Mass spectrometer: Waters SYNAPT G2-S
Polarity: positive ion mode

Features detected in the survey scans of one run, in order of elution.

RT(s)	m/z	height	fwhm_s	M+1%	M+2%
803	603.539	3.5e2	5	-	-
803	993.728	2.5e2	4	-	-
803	883.700	5.2e2	14	-	-
803	730.933	4.8e2	9	-	-
803	591.495	4.4e2	7	-	-
803	619.620	3.8e2	3	-	-
803	967.729	3.4e2	4	-	-
803	628.503	3.1e2	8	-	-
803	788.606	2.9e2	7	-	-
803	124.965	2.5e2	3	-	-
803	702.546	2.5e2	3	-	-
803	745.595	2.3e2	3	-	-
803	819.644	4.1e2	5	-	-
803	717.560	2.9e2	6	-	-
803	642.520	2.5e2	4	-	-
804	943.698	4.3e2	7	-	-
804	279.232	3.8e2	3	-	-
804	761.580	4.4e2	4	-	-
804	790.584	4.1e2	3	-	-
804	959.713	3.9e2	6	-	-
804	622.795	3.2e2	6	-	-
804	133.086	3.0e2	9	-	-
804	784.659	2.6e2	4	-	-
804	421.352	2.4e2	4	-	-
804	672.526	3.3e2	2	-	-
804	343.296	3.0e2	9	-	-
804	904.745	3.0e2	2	-	-
804	928.690	3.0e2	2	-	-
804	483.368	2.8e2	3	-	-
804	813.619	2.6e2	1	-	-
804	703.554	2.3e2	2	-	-
804	605.474	5.0e2	3	-	-
804	313.275	3.9e2	5	-	-
804	923.686	3.4e2	5	-	-
804	859.578	3.4e2	2	-	-
804	327.235	3.0e2	2	-	-
804	960.729	2.7e2	2	-	-
804	187.145	2.6e2	2	-	-
804	951.712	2.4e2	2	-	-
804	775.590	2.4e2	3	-	-
805	926.706	4.1e2	5	-	-
805	744.443	4.0e2	3	-	-
805	819.650	3.8e2	10	-	-
805	939.685	3.1e2	6	-	-
805	617.513	3.1e2	5	-	-
805	808.663	3.0e2	2	-	-
805	945.735	2.7e2	4	-	-
805	811.603	2.4e2	1	-	-
805	955.685	2.4e2	5	-	-
805	361.365	2.4e2	2	-	-
805	883.685	4.3e2	3	-	-
805	405.357	4.0e2	3	-	-
805	923.705	3.5e2	4	-	-
805	657.580	3.2e2	6	-	-
805	631.488	3.0e2	5	-	-
805	942.699	3.0e2	5	-	-
805	286.338	2.6e2	3	-	-
805	601.516	2.4e2	4	-	-
805	343.291	2.6e2	3	-	-
805	384.330	5.5e2	2	-	-
805	369.355	4.8e2	2	-	-
805	393.305	4.0e2	5	-	-
805	449.386	3.3e2	7	-	-
805	419.314	3.2e2	4	-	-
806	474.401	4.5e2	8	-	-
806	554.462	2.5e2	6	-	-
806	953.732	4.1e2	7	-	-
806	589.481	3.9e2	5	-	-
806	789.587	3.2e2	3	-	-
807	124.087	4.8e2	10	-	-
807	907.693	3.5e2	3	-	-
807	441.321	3.5e2	4	-	-
807	954.708	3.1e2	3	-	-
807	730.567	3.1e2	7	-	-
807	402.360	2.5e2	1	-	-
807	965.686	2.5e2	4	-	-
807	611.338	2.3e2	2	-	-
807	618.612	5.4e2	3	-	-
807	787.598	5.0e2	4	-	-
807	268.263	4.6e2	10	-	-
807	798.630	3.9e2	8	-	-
807	355.284	3.0e2	7	-	-
807	941.682	2.7e2	4	-	-
807	949.705	2.4e2	2	-	-
807	837.626	2.4e2	3	-	-
807	927.694	4.9e2	7	-	-
807	815.597	3.8e2	3	-	-
807	955.692	3.6e2	3	-	-
807	772.608	3.3e2	6	-	-
807	944.709	3.1e2	6	-	-
807	304.300	2.9e2	8	-	-
807	897.670	2.6e2	3	-	-
807	955.744	4.2e2	3	-	-
807	341.093	3.3e2	6	-	-
807	945.794	3.1e2	2	-	-
807	923.700	3.0e2	3	-	-
807	762.591	2.5e2	7	-	-
807	839.627	2.5e2	2	-	-
807	940.695	2.4e2	3	-	-
808	600.467	5.0e2	15	-	-
808	801.569	3.0e2	3	-	-
808	606.607	2.8e2	4	-	-
808	659.512	2.8e2	5	-	-
808	968.721	2.7e2	2	-	-
808	946.719	2.6e2	2	-	-
808	787.616	2.5e2	2	-	-
808	632.632	4.3e2	3	-	-
808	403.320	3.9e2	9	-	-
808	494.391	2.9e2	8	-	-
808	969.742	2.7e2	2	-	-
808	773.589	2.4e2	6	-	-
808	407.336	4.8e2	5	-	-
808	943.693	4.8e2	10	-	-
808	601.520	4.1e2	8	-	-
808	881.683	3.4e2	12	-	-
808	729.564	2.5e2	2	-	-
808	400.380	5.3e2	3	-	-
808	813.590	4.4e2	9	-	-
808	329.246	3.9e2	3	-	-
808	904.760	3.1e2	2	-	-
808	124.965	3.0e2	6	-	-
808	899.685	2.9e2	11	-	-
808	1158.808	2.8e2	3	-	-
808	788.605	2.6e2	6	-	-
808	951.730	2.5e2	3	-	-
808	672.526	4.0e2	2	-	-
808	957.682	3.3e2	3	-	-
808	377.324	3.2e2	3	-	-
808	817.592	2.9e2	5	-	-
808	627.532	2.7e2	2	-	-
808	540.443	2.5e2	6	-	-
808	590.486	2.4e2	6	-	-
808	640.622	2.4e2	3	-	-
809	686.543	3.7e2	3	-	-
809	594.761	2.6e2	4	-	-
809	385.347	2.3e2	2	-	-
809	761.586	4.9e2	5	-	-
809	815.567	3.6e2	8	-	-
809	973.676	3.3e2	3	-	-
809	769.595	3.0e2	8	-	-
809	496.417	2.8e2	4	-	-
809	228.232	2.5e2	5	-	-
810	510.434	4.7e2	6	-	-
810	966.714	4.2e2	6	-	-
810	663.465	3.2e2	2	-	-
810	772.620	2.9e2	3	-	-
810	790.580	2.6e2	2	-	-
810	955.717	5.2e2	6	-	-
810	663.451	4.9e2	4	58	-
810	947.796	3.4e2	6	-	-
810	931.729	2.9e2	3	-	-
810	597.488	2.5e2	4	-	-
810	790.549	5.2e2	4	49	-
810	685.550	4.7e2	4	-	-
810	911.741	4.7e2	2	-	-
810	687.561	3.3e2	5	-	-
810	282.279	2.9e2	4	-	-
810	1157.803	4.2e2	15	-	-
810	787.584	3.7e2	2	-	-
810	887.733	3.4e2	11	-	-
810	402.357	3.3e2	4	-	-
810	904.757	2.6e2	1	-	-
810	784.664	2.3e2	3	-	-
810	871.740	2.3e2	6	-	-
811	399.324	5.0e2	3	-	-
811	575.506	5.0e2	1	-	-
811	923.686	4.2e2	5	-	-
811	935.731	4.0e2	3	-	-
811	843.602	3.2e2	11	-	-
811	540.447	3.2e2	4	-	-
811	491.372	3.0e2	2	-	-
811	947.723	2.8e2	3	-	-
811	584.473	2.6e2	4	-	-
811	183.194	2.3e2	3	-	-
811	937.740	4.7e2	4	-	-
811	329.251	4.6e2	3	-	-
811	327.236	4.6e2	3	-	-
811	277.215	3.2e2	9	-	-
811	956.727	3.0e2	2	90	-
811	946.785	3.0e2	3	-	-
811	325.212	3.0e2	5	-	-
811	745.597	2.3e2	4	-	-
811	170.129	4.5e2	7	-	-
811	817.584	4.1e2	2	-	-
811	970.721	3.5e2	1	81	-
811	843.587	3.1e2	5	-	-
811	812.618	2.7e2	3	-	-
811	290.087	5.0e2	14	-	-
811	955.751	4.7e2	6	-	-
811	927.694	4.7e2	4	-	-
811	927.736	4.6e2	1	-	-
811	507.399	3.5e2	3	-	-
811	944.730	3.1e2	3	-	-
811	632.626	2.6e2	3	-	-
811	957.688	2.6e2	2	-	-
812	612.350	5.0e2	5	-	-
812	914.747	3.8e2	8	-	-
812	195.124	3.4e2	2	-	-
812	606.609	3.4e2	4	-	-
812	686.551	3.3e2	3	-	-
812	421.351	3.1e2	6	-	-
812	943.737	3.0e2	3	-	-
812	946.729	2.8e2	3	-	-
812	399.251	2.8e2	5	-	-
812	377.327	2.6e2	2	-	-
812	527.432	2.6e2	2	-	-
812	167.154	2.4e2	3	-	-
812	522.596	4.4e2	6	-	-
812	642.513	4.0e2	7	-	-
812	743.937	3.5e2	10	-	-
812	781.670	3.4e2	6	-	-
812	186.077	3.0e2	4	-	-
812	513.368	2.6e2	2	-	-
812	792.684	5.2e2	2	-	-
812	937.754	4.4e2	3	-	-
812	576.504	4.3e2	1	-	-
812	367.335	3.9e2	4	-	-
812	959.714	3.8e2	4	-	-
812	151.097	3.8e2	16	-	-
812	429.320	3.5e2	2	-	-
812	343.295	3.0e2	13	-	-
812	657.580	2.7e2	4	-	-
812	785.588	2.6e2	2	-	-
812	978.763	2.6e2	2	-	-
812	907.701	2.3e2	1	-	-
812	913.738	5.1e2	6	-	-
812	951.722	5.0e2	3	-	-
812	329.250	4.4e2	10	-	-
812	834.606	4.0e2	9	-	-
812	798.638	3.6e2	1	-	-
812	622.791	3.6e2	2	-	-
812	731.934	3.1e2	4	-	-
812	941.673	3.1e2	3	-	-
813	551.503	5.4e2	5	-	-
813	417.335	4.4e2	5	-	-
813	942.697	4.2e2	9	-	-
813	801.583	4.2e2	7	-	-
813	579.528	4.2e2	1	-	-
813	774.595	3.6e2	3	-	-
813	798.623	3.2e2	3	-	-
813	228.234	3.2e2	3	-	-
813	744.941	2.8e2	3	-	-
813	945.722	5.4e2	6	-	-
813	761.594	4.7e2	10	-	-
813	787.612	3.9e2	6	-	-
813	350.253	3.9e2	2	-	-
813	319.285	2.7e2	8	-	-
813	327.234	2.7e2	1	-	-
813	794.690	5.0e2	4	-	-
813	953.745	4.0e2	6	-	-
813	871.583	3.4e2	1	-	-
813	468.374	2.8e2	4	-	-
813	339.346	2.5e2	3	-	-
813	497.393	2.4e2	3	-	-
813	788.594	3.7e2	2	-	-
813	474.398	3.5e2	2	-	-
813	399.329	3.4e2	2	-	-
813	554.464	2.9e2	9	-	-
813	600.506	2.8e2	3	-	-
813	424.363	2.8e2	9	-	-
813	469.328	2.7e2	12	-	-
813	823.645	2.6e2	3	-	-
813	811.584	2.5e2	3	-	-
814	747.555	3.2e2	2	-	-
814	946.785	3.1e2	2	-	-
814	953.708	2.6e2	3	-	-
814	587.464	2.3e2	3	-	-
814	512.412	5.2e2	2	50	-
814	782.644	4.5e2	3	-	-
814	773.611	2.3e2	2	-	-
814	578.520	4.9e2	2	-	-
814	311.254	3.9e2	7	-	-
814	195.123	3.6e2	8	-	-
814	599.499	3.4e2	7	-	-
814	744.449	3.4e2	6	-	-
814	969.732	3.3e2	5	-	-
814	364.313	3.2e2	9	-	-
815	368.425	5.4e2	13	-	-
815	787.572	3.9e2	3	-	-
815	884.703	3.6e2	5	-	-
815	883.707	3.5e2	5	-	-
815	955.755	3.4e2	3	-	-
815	930.715	3.0e2	3	-	-
815	827.585	2.7e2	3	-	-
815	854.655	2.7e2	5	-	-
815	133.086	2.7e2	2	-	-
815	789.593	2.4e2	5	-	-
815	731.942	2.3e2	4	-	-
815	632.573	4.7e2	7	-	-
815	812.539	4.1e2	9	-	-
815	785.590	3.7e2	2	-	-
815	730.566	3.6e2	8	-	-
815	383.310	3.5e2	7	-	-
815	134.069	3.3e2	8	-	-
815	814.606	2.3e2	3	-	-
815	772.609	5.4e2	4	-	-
815	910.725	5.2e2	8	-	-
815	790.571	4.4e2	1	-	-
815	571.460	3.2e2	11	-	-
815	598.486	3.0e2	6	-	-
815	985.719	2.7e2	6	-	-
815	967.711	4.5e2	14	-	-
815	947.795	3.1e2	11	-	-
815	878.654	3.0e2	6	-	-
815	408.338	2.9e2	7	-	-
815	429.319	2.5e2	2	-	-
815	640.585	2.5e2	10	-	-
815	1133.794	2.5e2	10	-	-
815	961.749	2.3e2	3	-	-
815	780.674	5.4e2	6	-	-
815	942.713	4.3e2	6	-	-
815	333.332	3.6e2	7	-	-
815	604.539	3.4e2	7	-	-
815	961.730	3.4e2	5	-	-
815	927.695	2.9e2	5	-	-
815	841.579	2.4e2	5	-	-
815	89.060	2.2e2	5	-	-
816	787.593	4.3e2	7	-	-
816	767.646	3.2e2	6	-	-
816	747.569	3.2e2	6	-	-
816	687.562	2.7e2	6	-	-
816	520.409	2.3e2	4	-	-
818	954.736	4.8e2	5	-	-
818	942.733	4.1e2	4	-	-
818	746.553	3.4e2	6	-	-
818	764.641	3.4e2	7	-	-
819	887.729	4.5e2	5	-	-
819	187.145	4.2e2	7	-	-
819	403.320	3.1e2	5	-	-
819	672.528	3.0e2	9	-	-
819	799.561	4.6e2	2	-	-
819	327.234	4.0e2	5	-	-
819	813.605	3.5e2	9	-	-
819	399.309	3.0e2	7	-	-
819	343.231	2.5e2	6	-	-
819	167.033	2.3e2	2	-	-
819	280.095	4.8e2	4	-	-
819	204.086	4.6e2	7	-	-
819	171.150	4.2e2	7	-	-
819	628.499	2.3e2	5	-	-
820	798.627	4.3e2	4	-	-
820	313.178	4.0e2	7	-	-
820	935.732	3.6e2	7	-	-
820	983.711	3.6e2	6	-	-
820	772.617	3.3e2	3	-	-
820	105.070	3.1e2	5	-	-
820	953.745	3.1e2	3	-	-
820	899.684	2.6e2	7	-	-
820	970.726	3.9e2	6	-	-
820	686.554	3.5e2	10	-	-
820	939.685	3.5e2	11	-	-
820	124.965	3.3e2	5	-	-
820	785.570	3.1e2	2	-	-
820	615.322	2.9e2	3	-	-
820	644.494	2.6e2	3	-	-
820	975.725	2.6e2	4	-	-
820	319.284	4.3e2	6	-	-
820	944.718	4.1e2	13	-	-
820	843.596	3.6e2	5	-	-
820	659.507	3.5e2	8	-	-
820	139.123	3.2e2	10	-	-
820	946.779	3.1e2	2	-	-
820	791.566	5.2e2	8	-	-
820	118.042	4.3e2	11	-	-
820	923.695	4.0e2	10	-	-
820	774.930	3.8e2	3	-	-
820	957.709	3.8e2	9	-	-
820	443.337	3.6e2	13	-	-
820	959.702	3.6e2	8	-	-
820	655.566	3.4e2	5	-	-
820	627.535	2.6e2	4	-	-
821	313.272	4.7e2	5	-	-
821	659.516	4.1e2	10	-	-
821	883.708	3.8e2	1	-	-
821	813.554	3.7e2	2	-	-
821	881.683	3.7e2	2	-	-
821	186.076	3.4e2	3	-	-
821	703.541	4.9e2	4	-	-
821	936.736	4.0e2	3	-	-
821	527.434	3.9e2	8	-	-
821	350.257	3.9e2	2	-	-
821	813.612	3.3e2	3	-	-
821	789.577	3.3e2	3	-	-
821	598.488	2.8e2	1	-	-
821	788.604	3.9e2	2	-	-
821	133.086	3.7e2	2	-	-
821	599.498	3.2e2	2	-	-
821	783.583	2.6e2	2	-	-
821	730.941	5.1e2	3	-	-
821	912.722	4.7e2	3	-	-
821	969.733	4.6e2	17	-	-
821	946.792	4.3e2	2	-	-
821	519.404	4.3e2	9	-	-
821	385.239	3.4e2	2	-	-
821	239.149	2.9e2	5	-	-
821	967.730	2.8e2	2	-	-
821	805.573	2.4e2	3	-	-
821	951.735	2.4e2	2	-	-
821	817.578	4.8e2	6	-	-
821	746.558	4.7e2	6	-	-
